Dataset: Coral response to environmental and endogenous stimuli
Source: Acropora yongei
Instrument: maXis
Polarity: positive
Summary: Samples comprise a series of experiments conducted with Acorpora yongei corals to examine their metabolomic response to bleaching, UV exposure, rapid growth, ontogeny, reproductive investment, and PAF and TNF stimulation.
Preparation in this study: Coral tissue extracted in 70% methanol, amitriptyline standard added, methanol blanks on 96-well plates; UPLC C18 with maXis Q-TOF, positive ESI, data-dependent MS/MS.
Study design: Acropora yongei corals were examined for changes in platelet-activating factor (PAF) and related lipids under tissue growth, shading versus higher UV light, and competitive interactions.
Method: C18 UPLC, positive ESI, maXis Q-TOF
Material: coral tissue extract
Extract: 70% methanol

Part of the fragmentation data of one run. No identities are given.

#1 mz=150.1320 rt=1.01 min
85.954 : 105 / 91.052 : 86 / 94.067 : 64 / 100.952 : 86 / 107.077 : 119 / 116.934 : 89 / 120.082 : 162 / 121.083 : 111 / 133.091 : 75 / 134.097 : 1000
134.941 : 78 / 135.105 : 859 / 136.109 : 232 / 146.975 : 73

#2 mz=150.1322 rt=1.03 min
93.072 : 85 / 105.057 : 79 / 106.062 : 85 / 107.071 : 88 / 109.080 : 60 / 120.080 : 198 / 124.990 : 58 / 133.981 : 75 / 134.009 : 63 / 134.096 : 553
135.105 : 1000 / 135.158 : 22 / 136.108 : 203 / 148.108 : 69

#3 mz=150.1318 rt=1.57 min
90.984 : 94 / 92.053 : 129 / 103.061 : 92 / 106.065 : 106 / 118.931 : 94 / 120.083 : 223 / 121.085 : 115 / 122.863 : 75 / 132.085 : 94 / 134.096 : 1000
134.948 : 142 / 135.105 : 773 / 136.109 : 100 / 138.954 : 106

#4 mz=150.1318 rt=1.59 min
91.058 : 116 / 106.065 : 107 / 116.062 : 81 / 120.082 : 112 / 124.921 : 77 / 124.937 : 36 / 132.926 : 83 / 134.098 : 505 / 135.105 : 1000 / 135.993 : 110
136.109 : 235 / 150.132 : 134

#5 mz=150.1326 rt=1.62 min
91.050 : 60 / 92.900 : 65 / 106.067 : 96 / 116.934 : 69 / 120.081 : 200 / 121.085 : 96 / 121.976 : 64 / 134.097 : 468 / 134.942 : 143 / 135.032 : 88
135.105 : 1000 / 136.108 : 160 / 137.109 : 76 / 150.129 : 136

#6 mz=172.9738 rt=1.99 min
106.966 : 217 / 116.932 : 284 / 116.966 : 204 / 119.085 : 197 / 127.088 : 254 / 133.978 : 488 / 134.942 : 211 / 134.981 : 204 / 138.952 : 803 / 142.984 : 241
152.955 : 187 / 156.962 : 1000 / 163.961 : 231 / 166.955 : 197

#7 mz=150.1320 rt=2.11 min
117.061 : 150 / 117.928 : 79 / 120.079 : 260 / 121.085 : 69 / 133.087 : 95 / 134.011 : 185 / 134.096 : 740 / 134.940 : 122 / 135.104 : 1000 / 135.130 : 122
136.108 : 329 / 136.953 : 32 / 148.108 : 71 / 150.129 : 89

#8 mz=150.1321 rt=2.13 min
94.066 : 117 / 105.071 : 140 / 106.065 : 117 / 116.936 : 140 / 117.937 : 105 / 118.068 : 103 / 119.074 : 125 / 120.080 : 127 / 134.021 : 154 / 134.096 : 922
134.946 : 133 / 135.104 : 1000 / 136.107 : 179 / 150.131 : 183

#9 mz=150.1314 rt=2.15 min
91.056 : 78 / 107.073 : 94 / 116.056 : 77 / 116.927 : 113 / 120.084 : 350 / 121.085 : 75 / 122.099 : 89 / 134.097 : 502 / 134.941 : 185 / 135.104 : 1000
136.108 : 256 / 150.131 : 150

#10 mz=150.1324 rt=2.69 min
106.067 : 100 / 107.073 : 114 / 108.073 : 123 / 109.084 : 94 / 116.932 : 70 / 118.067 : 68 / 120.082 : 200 / 133.088 : 96 / 134.098 : 508 / 134.120 : 64
135.104 : 1000 / 136.106 : 356 / 137.114 : 94 / 148.108 : 102

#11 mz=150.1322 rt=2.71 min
94.065 : 82 / 105.050 : 72 / 110.059 : 76 / 116.934 : 153 / 119.072 : 74 / 120.080 : 67 / 121.100 : 62 / 122.020 : 80 / 131.004 : 65 / 134.097 : 600
134.946 : 80 / 135.104 : 1000 / 136.109 : 136 / 150.128 : 349

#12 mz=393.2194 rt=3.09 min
149.028 : 757 / 170.992 : 771 / 181.067 : 886 / 194.993 : 757 / 225.073 : 857 / 261.995 : 871 / 274.129 : 943 / 291.812 : 1000 / 305.135 : 857 / 313.831 : 828
319.871 : 771 / 321.864 : 843 / 378.251 : 943 / 384.364 : 814

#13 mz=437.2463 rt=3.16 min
128.070 : 750 / 179.960 : 789 / 222.103 : 803 / 224.945 : 842 / 251.918 : 1000 / 262.102 : 908 / 294.987 : 684 / 300.898 : 658 / 327.919 : 750 / 329.839 : 697
330.403 : 711 / 336.895 : 908 / 364.860 : 974 / 387.848 : 842

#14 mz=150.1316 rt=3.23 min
94.068 : 120 / 103.053 : 60 / 106.067 : 72 / 115.053 : 74 / 120.081 : 151 / 120.998 : 56 / 134.097 : 500 / 134.942 : 55 / 135.011 : 48 / 135.105 : 1000
136.108 : 50 / 137.109 : 59 / 138.020 : 50 / 138.097 : 58

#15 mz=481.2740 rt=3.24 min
217.040 : 667 / 234.037 : 773 / 249.049 : 667 / 251.129 : 879 / 271.109 : 697 / 341.201 : 803 / 341.234 : 833 / 349.891 : 803 / 357.854 : 803 / 364.837 : 1000
402.401 : 727 / 417.869 : 743 / 440.197 : 667 / 452.829 : 1000

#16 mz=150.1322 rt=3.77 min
86.948 : 60 / 93.071 : 56 / 95.027 : 56 / 97.991 : 51 / 106.068 : 51 / 117.068 : 125 / 120.082 : 143 / 121.087 : 99 / 131.070 : 51 / 133.078 : 57
134.097 : 584 / 135.105 : 1000 / 136.111 : 157 / 150.129 : 287

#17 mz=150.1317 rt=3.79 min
51.017 : 58 / 94.079 : 52 / 97.991 : 47 / 99.971 : 44 / 106.067 : 44 / 107.071 : 63 / 119.090 : 73 / 120.082 : 73 / 121.096 : 49 / 134.096 : 476
135.105 : 1000 / 136.107 : 75 / 137.112 : 44 / 148.111 : 44

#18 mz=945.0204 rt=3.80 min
207.112 : 842 / 295.150 : 952 / 381.179 : 556 / 556.884 : 381 / 672.763 : 492 / 706.713 : 842 / 708.693 : 460 / 777.890 : 825 / 780.835 : 571 / 791.694 : 746
811.833 : 762 / 823.876 : 730 / 863.482 : 1000 / 879.025 : 651

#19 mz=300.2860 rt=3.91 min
84.961 : 142 / 140.143 : 1000 / 141.148 : 152 / 147.026 : 156 / 157.086 : 168 / 208.176 : 152 / 209.150 : 187 / 212.923 : 147 / 233.937 : 154 / 248.048 : 149
253.941 : 145 / 263.736 : 270 / 265.051 : 154 / 294.153 : 163

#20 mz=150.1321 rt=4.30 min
91.052 : 129 / 103.059 : 56 / 106.069 : 40 / 107.072 : 84 / 116.930 : 47 / 119.079 : 40 / 120.081 : 198 / 132.081 : 39 / 133.096 : 54 / 134.097 : 532
135.105 : 1000 / 136.110 : 167 / 138.971 : 42 / 150.129 : 285

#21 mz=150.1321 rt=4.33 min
91.058 : 47 / 92.061 : 44 / 96.996 : 42 / 107.072 : 55 / 109.091 : 49 / 118.065 : 42 / 120.083 : 119 / 134.097 : 562 / 135.104 : 1000 / 136.104 : 139
137.114 : 82 / 138.971 : 43 / 147.854 : 50 / 150.129 : 95

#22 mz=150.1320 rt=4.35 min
94.064 : 38 / 95.075 : 40 / 97.993 : 41 / 103.059 : 48 / 105.069 : 35 / 107.070 : 72 / 120.082 : 95 / 121.081 : 37 / 134.097 : 392 / 135.105 : 1000
136.109 : 111 / 137.110 : 37 / 148.111 : 37 / 150.129 : 81

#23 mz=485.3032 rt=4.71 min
227.147 : 121 / 262.191 : 87 / 269.146 : 82 / 337.252 : 213 / 338.251 : 134 / 412.284 : 1000 / 413.289 : 304 / 414.291 : 100 / 424.266 : 81 / 430.293 : 374
448.302 : 107 / 470.296 : 116 / 483.250 : 132 / 485.296 : 127

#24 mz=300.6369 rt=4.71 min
103.037 : 483 / 174.000 : 404 / 211.108 : 477 / 214.147 : 424 / 220.109 : 497 / 226.119 : 464 / 231.929 : 430 / 231.953 : 430 / 235.126 : 477 / 244.132 : 1000
245.132 : 464 / 253.132 : 483 / 264.909 : 437 / 280.008 : 430

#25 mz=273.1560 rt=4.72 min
127.070 : 414 / 163.060 : 438 / 180.091 : 401 / 210.952 : 438 / 214.916 : 444 / 215.130 : 698 / 216.103 : 444 / 222.136 : 438 / 226.118 : 790 / 234.747 : 414
238.912 : 586 / 244.131 : 1000 / 247.171 : 414 / 254.207 : 734

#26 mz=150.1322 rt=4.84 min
91.056 : 40 / 93.072 : 36 / 94.066 : 28 / 104.049 : 26 / 105.059 : 35 / 107.069 : 25 / 118.064 : 40 / 120.081 : 184 / 121.086 : 32 / 134.097 : 646
135.105 : 1000 / 136.108 : 137 / 137.111 : 41 / 150.129 : 186

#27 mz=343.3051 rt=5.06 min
93.068 : 127 / 109.111 : 188 / 128.050 : 132 / 134.939 : 130 / 171.036 : 135 / 183.174 : 218 / 199.069 : 144 / 222.902 : 130 / 234.912 : 156 / 236.932 : 144
240.231 : 1000 / 241.234 : 232 / 299.901 : 142 / 332.392 : 127

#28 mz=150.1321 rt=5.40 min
95.060 : 30 / 103.051 : 33 / 106.068 : 73 / 108.081 : 111 / 115.050 : 31 / 118.065 : 32 / 120.081 : 156 / 121.084 : 46 / 134.097 : 549 / 135.105 : 1000
135.154 : 32 / 136.109 : 119 / 148.116 : 44 / 150.129 : 175

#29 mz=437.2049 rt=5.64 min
107.006 : 217 / 154.090 : 193 / 166.076 : 249 / 185.141 : 221 / 204.929 : 186 / 273.846 : 277 / 288.883 : 210 / 295.058 : 225 / 303.123 : 1000 / 313.863 : 210
349.244 : 193 / 364.921 : 217 / 407.183 : 200 / 435.307 : 193

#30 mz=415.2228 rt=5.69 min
99.044 : 80 / 103.053 : 83 / 105.077 : 93 / 107.088 : 283 / 108.087 : 94 / 119.086 : 1000 / 120.089 : 409 / 135.081 : 247 / 157.014 : 84 / 170.010 : 93
217.055 : 80 / 284.888 : 110 / 369.134 : 82 / 381.175 : 83

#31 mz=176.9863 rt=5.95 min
101.947 : 218 / 117.119 : 176 / 120.952 : 260 / 121.031 : 230 / 121.925 : 193 / 122.953 : 347 / 124.950 : 172 / 138.963 : 218 / 140.961 : 536 / 156.957 : 184
157.958 : 213 / 158.974 : 565 / 174.974 : 213 / 176.982 : 1000

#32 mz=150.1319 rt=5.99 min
65.018 : 23 / 106.067 : 95 / 107.072 : 65 / 110.980 : 23 / 115.053 : 38 / 118.067 : 40 / 120.081 : 182 / 121.087 : 31 / 134.097 : 554 / 135.104 : 1000
136.106 : 146 / 137.112 : 27 / 148.111 : 36 / 150.128 : 239

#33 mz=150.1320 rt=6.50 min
91.058 : 34 / 94.065 : 35 / 106.065 : 28 / 107.073 : 26 / 120.081 : 183 / 122.100 : 39 / 133.091 : 33 / 134.096 : 497 / 135.104 : 1000 / 136.107 : 128
148.112 : 22 / 150.129 : 197

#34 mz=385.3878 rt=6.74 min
99.052 : 121 / 141.095 : 156 / 149.126 : 123 / 151.081 : 136 / 167.106 : 119 / 181.156 : 175 / 228.921 : 133 / 268.977 : 138 / 275.859 : 168 / 297.869 : 121
324.326 : 1000 / 325.332 : 291 / 326.322 : 121 / 336.214 : 111

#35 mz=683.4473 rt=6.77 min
107.971 : 806 / 251.129 : 764 / 334.868 : 625 / 337.104 : 653 / 369.196 : 819 / 372.173 : 625 / 477.270 : 1000 / 535.763 : 861 / 545.317 : 639 / 551.310 : 806
590.844 : 597 / 619.142 : 806 / 634.742 : 639 / 640.980 : 625

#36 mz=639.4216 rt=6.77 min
155.104 : 877 / 186.053 : 831 / 198.085 : 708 / 268.954 : 739 / 301.144 : 631 / 301.942 : 708 / 362.212 : 662 / 371.160 : 954 / 377.192 : 985 / 393.229 : 1000
445.051 : 769 / 446.786 : 739 / 454.938 : 692 / 548.846 : 923

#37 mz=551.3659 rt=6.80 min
107.967 : 746 / 153.059 : 696 / 217.078 : 671 / 245.067 : 721 / 262.928 : 772 / 270.316 : 936 / 271.323 : 1000 / 321.204 : 696 / 335.218 : 708 / 361.076 : 797
377.165 : 696 / 441.067 : 772 / 452.276 : 823 / 495.120 : 746

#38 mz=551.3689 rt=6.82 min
146.072 : 984 / 153.019 : 875 / 178.093 : 812 / 230.942 : 844 / 248.139 : 922 / 277.142 : 781 / 322.250 : 781 / 349.270 : 844 / 424.474 : 828 / 475.844 : 1000
479.358 : 859 / 488.803 : 781 / 549.269 : 781 / 549.369 : 875

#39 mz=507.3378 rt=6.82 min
109.068 : 145 / 121.103 : 158 / 160.008 : 173 / 172.058 : 127 / 207.137 : 140 / 220.934 : 132 / 289.123 : 137 / 321.247 : 130 / 371.159 : 206 / 404.877 : 150
406.235 : 137 / 449.259 : 127 / 487.334 : 193 / 507.334 : 1000

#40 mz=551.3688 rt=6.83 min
115.964 : 753 / 176.099 : 865 / 235.132 : 728 / 270.315 : 1000 / 277.145 : 630 / 321.229 : 753 / 323.108 : 716 / 390.274 : 642 / 416.808 : 667 / 419.278 : 827
433.290 : 1000 / 452.487 : 655 / 491.305 : 642 / 529.172 : 778

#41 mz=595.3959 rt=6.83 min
136.079 : 554 / 145.061 : 739 / 222.062 : 869 / 250.184 : 543 / 311.137 : 565 / 371.052 : 663 / 376.902 : 1000 / 385.223 : 750 / 410.817 : 598 / 423.228 : 696
476.361 : 620 / 489.859 : 554 / 491.288 : 620 / 502.859 : 652

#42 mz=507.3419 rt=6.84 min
158.965 : 709 / 189.163 : 646 / 252.117 : 671 / 289.252 : 658 / 300.843 : 684 / 321.247 : 696 / 372.165 : 722 / 376.890 : 696 / 386.013 : 835 / 391.034 : 658
394.825 : 734 / 419.193 : 684 / 470.252 : 1000 / 505.258 : 911

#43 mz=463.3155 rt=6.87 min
123.119 : 715 / 175.152 : 655 / 181.083 : 595 / 206.093 : 655 / 209.078 : 607 / 227.105 : 667 / 232.924 : 667 / 251.082 : 560 / 259.229 : 1000 / 330.222 : 655
334.285 : 619 / 405.301 : 690 / 406.294 : 631 / 461.292 : 595

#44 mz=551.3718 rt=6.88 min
207.132 : 761 / 222.121 : 718 / 226.955 : 648 / 253.098 : 746 / 270.307 : 690 / 323.101 : 662 / 327.829 : 733 / 350.197 : 746 / 463.218 : 746 / 477.187 : 803
480.492 : 874 / 491.327 : 1000 / 548.379 : 662 / 549.246 : 986

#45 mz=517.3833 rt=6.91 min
141.093 : 1000 / 181.091 : 828 / 226.950 : 672 / 246.037 : 859 / 251.123 : 718 / 293.072 : 718 / 298.962 : 812 / 305.181 : 953 / 320.894 : 812 / 330.879 : 938
335.874 : 859 / 365.241 : 688 / 396.829 : 922 / 456.153 : 891

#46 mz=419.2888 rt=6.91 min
112.048 : 872 / 123.042 : 686 / 148.106 : 1000 / 153.086 : 800 / 175.071 : 771 / 216.923 : 757 / 235.132 : 800 / 269.153 : 714 / 279.004 : 729 / 280.949 : 843
293.147 : 971 / 310.211 : 671 / 312.184 : 800 / 417.313 : 743

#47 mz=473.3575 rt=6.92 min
149.096 : 942 / 165.093 : 710 / 175.034 : 855 / 200.062 : 797 / 207.072 : 725 / 223.952 : 638 / 265.081 : 899 / 309.136 : 725 / 337.057 : 695 / 410.866 : 681
434.895 : 768 / 450.859 : 652 / 471.227 : 1000 / 471.336 : 667

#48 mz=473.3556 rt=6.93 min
128.840 : 1000 / 132.986 : 737 / 200.958 : 869 / 286.284 : 902 / 297.127 : 902 / 301.106 : 951 / 301.150 : 771 / 302.894 : 754 / 332.160 : 852 / 348.861 : 754
413.277 : 771 / 415.376 : 737 / 417.317 : 1000 / 471.254 : 869

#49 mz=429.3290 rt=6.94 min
93.069 : 415 / 225.115 : 333 / 264.055 : 341 / 311.063 : 281 / 311.295 : 1000 / 312.305 : 281 / 315.145 : 326 / 320.331 : 318 / 328.100 : 356 / 350.867 : 444
355.858 : 437 / 364.009 : 400 / 387.238 : 237 / 413.261 : 289

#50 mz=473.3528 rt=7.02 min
114.062 : 107 / 123.042 : 129 / 134.999 : 149 / 143.088 : 111 / 254.871 : 122 / 291.225 : 111 / 315.120 : 111 / 331.895 : 118 / 360.222 : 111 / 387.315 : 118
409.298 : 113 / 448.007 : 109 / 457.343 : 111 / 473.347 : 1000

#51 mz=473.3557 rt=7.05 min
109.103 : 743 / 122.101 : 864 / 167.065 : 833 / 173.081 : 864 / 224.900 : 697 / 259.056 : 697 / 261.040 : 818 / 280.882 : 1000 / 283.108 : 651 / 332.933 : 666
346.860 : 682 / 370.677 : 788 / 408.883 : 651 / 471.185 : 712

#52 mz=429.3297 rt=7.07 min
130.997 : 544 / 158.965 : 600 / 183.982 : 667 / 211.066 : 544 / 250.927 : 578 / 257.068 : 578 / 263.215 : 645 / 274.894 : 622 / 277.144 : 589 / 311.302 : 956
330.204 : 522 / 345.239 : 1000 / 364.883 : 600 / 427.209 : 522

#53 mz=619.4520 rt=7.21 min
192.964 : 754 / 278.901 : 739 / 283.131 : 724 / 309.136 : 1000 / 347.175 : 681 / 389.304 : 783 / 395.216 : 695 / 433.290 : 667 / 462.858 : 913 / 487.304 : 739
581.794 : 667 / 583.855 : 855 / 613.020 : 724 / 617.215 : 971

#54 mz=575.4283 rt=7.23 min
109.101 : 685 / 179.139 : 726 / 225.190 : 616 / 278.120 : 740 / 303.222 : 740 / 328.929 : 644 / 354.050 : 602 / 394.247 : 657 / 397.169 : 794 / 500.336 : 1000
516.517 : 835 / 519.316 : 808 / 534.836 : 740 / 573.393 : 699

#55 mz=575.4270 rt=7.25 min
123.040 : 700 / 127.073 : 786 / 159.968 : 1000 / 193.089 : 900 / 250.168 : 786 / 253.095 : 828 / 260.930 : 700 / 327.901 : 729 / 361.224 : 871 / 374.164 : 828
480.920 : 814 / 486.680 : 729 / 509.136 : 743 / 573.355 : 914

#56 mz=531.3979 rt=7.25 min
126.837 : 160 / 269.173 : 140 / 301.175 : 146 / 330.975 : 143 / 335.258 : 154 / 365.191 : 132 / 374.857 : 190 / 396.222 : 140 / 429.293 : 154 / 466.406 : 146
468.347 : 140 / 483.424 : 154 / 529.310 : 174 / 531.390 : 1000

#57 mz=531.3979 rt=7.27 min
107.967 : 797 / 211.092 : 1000 / 243.934 : 829 / 259.932 : 781 / 262.920 : 813 / 293.144 : 781 / 293.168 : 844 / 300.874 : 953 / 307.148 : 735 / 361.205 : 781
385.188 : 750 / 451.510 : 688 / 457.258 : 719 / 466.815 : 672

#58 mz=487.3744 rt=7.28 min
141.090 : 490 / 153.052 : 510 / 181.051 : 564 / 199.142 : 532 / 217.070 : 521 / 265.107 : 596 / 267.065 : 808 / 300.916 : 585 / 338.875 : 1000 / 357.241 : 521
377.799 : 510 / 405.226 : 606 / 470.248 : 638 / 485.198 : 564

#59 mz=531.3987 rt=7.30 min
107.967 : 721 / 197.075 : 1000 / 226.950 : 902 / 243.931 : 672 / 316.885 : 918 / 347.910 : 754 / 359.196 : 738 / 389.293 : 705 / 394.908 : 705 / 395.739 : 754
419.919 : 721 / 429.009 : 688 / 529.251 : 688 / 529.347 : 869

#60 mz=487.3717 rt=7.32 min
121.063 : 719 / 203.019 : 812 / 216.926 : 828 / 226.958 : 687 / 241.089 : 781 / 265.155 : 1000 / 300.926 : 907 / 333.820 : 687 / 349.203 : 734 / 375.131 : 750
424.802 : 656 / 482.868 : 859 / 484.247 : 766 / 485.180 : 797

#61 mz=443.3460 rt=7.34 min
126.087 : 843 / 131.004 : 1000 / 134.997 : 671 / 141.090 : 785 / 181.082 : 728 / 206.088 : 728 / 224.909 : 800 / 255.128 : 671 / 261.123 : 700 / 266.882 : 700
273.102 : 714 / 291.181 : 1000 / 311.280 : 685 / 333.213 : 871

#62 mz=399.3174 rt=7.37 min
109.103 : 890 / 113.102 : 849 / 123.120 : 644 / 149.147 : 630 / 183.065 : 849 / 253.149 : 1000 / 255.116 : 644 / 268.204 : 767 / 276.004 : 890 / 298.896 : 644
303.123 : 877 / 314.898 : 685 / 318.205 : 959 / 373.214 : 753

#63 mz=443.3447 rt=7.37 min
123.040 : 967 / 161.075 : 734 / 189.026 : 783 / 200.913 : 633 / 291.888 : 767 / 308.821 : 884 / 311.309 : 767 / 325.212 : 917 / 329.103 : 650 / 329.236 : 667
331.189 : 900 / 389.301 : 750 / 395.229 : 1000 / 417.236 : 800

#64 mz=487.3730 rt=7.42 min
220.933 : 1000 / 222.917 : 852 / 281.138 : 967 / 281.165 : 902 / 317.133 : 770 / 332.900 : 869 / 339.816 : 738 / 384.832 : 738 / 395.829 : 688 / 396.784 : 770
403.256 : 787 / 411.490 : 885 / 419.176 : 738 / 485.282 : 656

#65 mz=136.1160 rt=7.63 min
106.062 : 150 / 107.071 : 120 / 118.067 : 174 / 119.072 : 135 / 120.081 : 258 / 121.089 : 1000 / 122.090 : 106 / 130.062 : 165 / 134.095 : 179

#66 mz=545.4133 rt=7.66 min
135.006 : 972 / 150.968 : 722 / 292.902 : 791 / 343.168 : 611 / 357.203 : 597 / 371.866 : 639 / 378.345 : 1000 / 393.127 : 625 / 397.019 : 681 / 412.857 : 694
461.272 : 944 / 476.314 : 847 / 481.317 : 542 / 543.451 : 736

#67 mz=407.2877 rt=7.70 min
127.113 : 591 / 129.027 : 727 / 131.006 : 636 / 165.092 : 670 / 223.128 : 545 / 235.125 : 579 / 255.876 : 750 / 261.152 : 557 / 267.930 : 727 / 276.132 : 568
281.167 : 1000 / 282.176 : 568 / 295.155 : 614 / 296.153 : 806

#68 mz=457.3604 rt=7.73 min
116.988 : 667 / 123.040 : 667 / 192.953 : 783 / 195.171 : 750 / 197.072 : 883 / 235.055 : 883 / 247.074 : 700 / 283.144 : 850 / 295.193 : 1000 / 296.201 : 733
313.205 : 800 / 314.212 : 917 / 369.141 : 850 / 429.231 : 833

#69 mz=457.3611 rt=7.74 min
121.101 : 629 / 189.050 : 800 / 256.902 : 629 / 267.126 : 686 / 277.096 : 757 / 295.185 : 1000 / 296.208 : 800 / 313.204 : 600 / 324.892 : 615 / 331.218 : 643
351.222 : 629 / 369.241 : 815 / 427.160 : 586 / 455.256 : 571

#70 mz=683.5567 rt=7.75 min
139.076 : 89 / 160.086 : 107 / 226.952 : 144 / 290.926 : 126 / 353.267 : 1000 / 354.266 : 198 / 355.286 : 103 / 356.233 : 93 / 377.165 : 132 / 414.261 : 93
454.785 : 87 / 456.824 : 95 / 485.816 : 97 / 536.763 : 132

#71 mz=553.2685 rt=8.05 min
165.049 : 779 / 195.104 : 506 / 207.140 : 610 / 271.115 : 805 / 293.164 : 688 / 300.919 : 584 / 351.091 : 558 / 385.153 : 571 / 397.871 : 494 / 409.205 : 532
412.836 : 662 / 419.184 : 701 / 551.346 : 1000 / 551.622 : 480

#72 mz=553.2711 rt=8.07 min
138.064 : 884 / 191.108 : 768 / 204.915 : 855 / 207.140 : 1000 / 210.927 : 696 / 226.970 : 696 / 265.927 : 681 / 291.157 : 884 / 342.902 : 754 / 347.858 : 811
393.209 : 870 / 419.188 : 652 / 421.228 : 841 / 429.899 : 725

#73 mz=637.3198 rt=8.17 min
147.116 : 137 / 200.955 : 142 / 226.949 : 215 / 239.054 : 281 / 255.126 : 169 / 337.030 : 155 / 393.089 : 251 / 394.090 : 192 / 437.818 : 135 / 525.183 : 269
581.242 : 1000 / 582.248 : 443 / 583.250 : 121 / 635.274 : 126

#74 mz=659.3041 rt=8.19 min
107.969 : 845 / 173.041 : 690 / 239.079 : 724 / 270.101 : 896 / 277.179 : 673 / 304.916 : 759 / 361.319 : 673 / 385.175 : 776 / 411.875 : 690 / 454.858 : 914
460.849 : 1000 / 529.301 : 673 / 559.796 : 931 / 656.511 : 707

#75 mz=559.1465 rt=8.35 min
123.044 : 744 / 128.955 : 808 / 128.978 : 1000 / 200.952 : 756 / 220.931 : 808 / 240.913 : 705 / 277.175 : 679 / 300.902 : 667 / 340.287 : 564 / 358.148 : 615
405.177 : 667 / 501.250 : 859 / 501.472 : 667 / 517.251 : 679

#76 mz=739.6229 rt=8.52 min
226.955 : 102 / 265.142 : 60 / 293.293 : 69 / 346.893 : 63 / 381.298 : 1000 / 381.360 : 119 / 382.300 : 343 / 383.301 : 71 / 398.897 : 71 / 403.212 : 71
413.277 : 61 / 468.036 : 77 / 472.913 : 75 / 477.817 : 62

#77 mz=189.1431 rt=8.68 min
108.083 : 132 / 118.966 : 106 / 121.965 : 111 / 134.097 : 1000 / 135.104 : 90 / 145.092 : 122 / 146.098 : 66 / 148.106 : 95 / 149.122 : 196 / 158.080 : 111
174.116 : 146 / 174.135 : 106 / 175.116 : 114

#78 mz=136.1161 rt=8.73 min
55.045 : 120 / 94.064 : 120 / 106.066 : 537 / 107.073 : 266 / 117.059 : 92 / 117.079 : 136 / 119.070 : 113 / 120.082 : 381 / 121.089 : 1000 / 122.090 : 294
122.983 : 87 / 124.075 : 158 / 134.096 : 278

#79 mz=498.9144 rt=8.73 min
158.967 : 117 / 184.892 : 127 / 224.098 : 109 / 226.953 : 1000 / 227.954 : 157 / 262.866 : 107 / 294.946 : 226 / 309.171 : 109 / 336.180 : 119 / 362.920 : 109
381.288 : 117 / 398.785 : 177 / 459.231 : 119 / 467.292 : 144

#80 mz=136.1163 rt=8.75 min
91.054 : 103 / 94.068 : 94 / 106.065 : 358 / 107.071 : 93 / 108.081 : 156 / 117.836 : 88 / 118.068 : 99 / 119.073 : 84 / 120.082 : 407 / 121.061 : 126
121.088 : 1000 / 122.090 : 104 / 134.093 : 109 / 136.112 : 224

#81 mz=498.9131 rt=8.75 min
158.965 : 307 / 159.970 : 125 / 221.082 : 90 / 226.952 : 1000 / 227.952 : 98 / 252.886 : 88 / 273.217 : 125 / 294.946 : 102 / 324.168 : 114 / 368.913 : 84
385.247 : 86 / 408.851 : 94 / 497.229 : 94 / 497.265 : 88

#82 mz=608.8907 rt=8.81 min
107.047 : 191 / 200.953 : 1000 / 226.956 : 135 / 249.106 : 182 / 265.967 : 188 / 336.911 : 156 / 336.936 : 159 / 439.176 : 177 / 494.310 : 182 / 540.870 : 177
549.364 : 174 / 576.382 : 309 / 576.888 : 159 / 606.397 : 129

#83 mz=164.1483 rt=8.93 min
108.087 : 122 / 117.070 : 131 / 118.970 : 113 / 120.079 : 149 / 133.078 : 90 / 134.097 : 1000 / 135.105 : 935 / 136.104 : 119 / 146.069 : 140 / 146.093 : 131
148.112 : 185 / 149.118 : 169 / 150.087 : 83 / 160.096 : 81

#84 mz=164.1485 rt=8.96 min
106.065 : 72 / 115.055 : 99 / 120.081 : 219 / 122.095 : 70 / 128.959 : 79 / 131.070 : 104 / 133.092 : 75 / 134.097 : 421 / 135.104 : 1000 / 136.105 : 139
146.098 : 98 / 147.088 : 67 / 149.120 : 320 / 150.123 : 74

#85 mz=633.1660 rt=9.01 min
158.966 : 313 / 175.954 : 271 / 226.950 : 1000 / 262.924 : 337 / 288.160 : 295 / 294.947 : 398 / 295.863 : 307 / 324.172 : 343 / 349.936 : 331 / 359.936 : 289
362.931 : 476 / 363.934 : 373 / 573.439 : 307 / 631.515 : 331

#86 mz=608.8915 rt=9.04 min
139.015 : 154 / 158.965 : 145 / 159.973 : 131 / 195.093 : 129 / 200.953 : 1000 / 205.152 : 138 / 226.962 : 127 / 265.097 : 129 / 265.958 : 120 / 270.985 : 171
295.164 : 138 / 335.181 : 117 / 336.945 : 120 / 351.177 : 120

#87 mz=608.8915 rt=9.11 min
134.988 : 158 / 165.077 : 117 / 184.063 : 117 / 200.953 : 1000 / 201.958 : 219 / 213.164 : 141 / 226.948 : 243 / 250.156 : 151 / 268.961 : 124 / 336.932 : 234
385.775 : 129 / 391.231 : 124 / 459.099 : 117 / 553.317 : 131

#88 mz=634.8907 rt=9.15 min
158.961 : 117 / 159.960 : 124 / 176.969 : 127 / 211.155 : 120 / 226.954 : 1000 / 237.162 : 134 / 288.937 : 189 / 294.947 : 117 / 336.918 : 115 / 349.266 : 124
362.930 : 146 / 365.177 : 132 / 495.443 : 134 / 576.330 : 115

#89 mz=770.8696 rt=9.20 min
158.966 : 168 / 184.070 : 154 / 196.070 : 156 / 226.953 : 1000 / 362.929 : 472 / 381.286 : 179 / 381.311 : 154 / 399.220 : 187 / 401.194 : 165 / 413.266 : 313
414.268 : 218 / 430.916 : 478 / 530.882 : 159 / 767.464 : 162

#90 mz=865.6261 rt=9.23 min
158.967 : 82 / 197.978 : 83 / 200.952 : 74 / 226.955 : 226 / 362.923 : 85 / 393.295 : 555 / 394.303 : 98 / 413.266 : 257 / 414.841 : 78 / 491.465 : 90
495.301 : 1000 / 496.301 : 171 / 497.235 : 78 / 506.504 : 72

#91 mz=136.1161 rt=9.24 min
89.037 : 60 / 92.046 : 64 / 93.068 : 88 / 106.067 : 322 / 107.072 : 80 / 115.048 : 61 / 119.903 : 96 / 120.081 : 461 / 121.089 : 1000 / 122.092 : 156
123.066 : 61 / 123.097 : 68 / 134.098 : 181 / 136.115 : 328
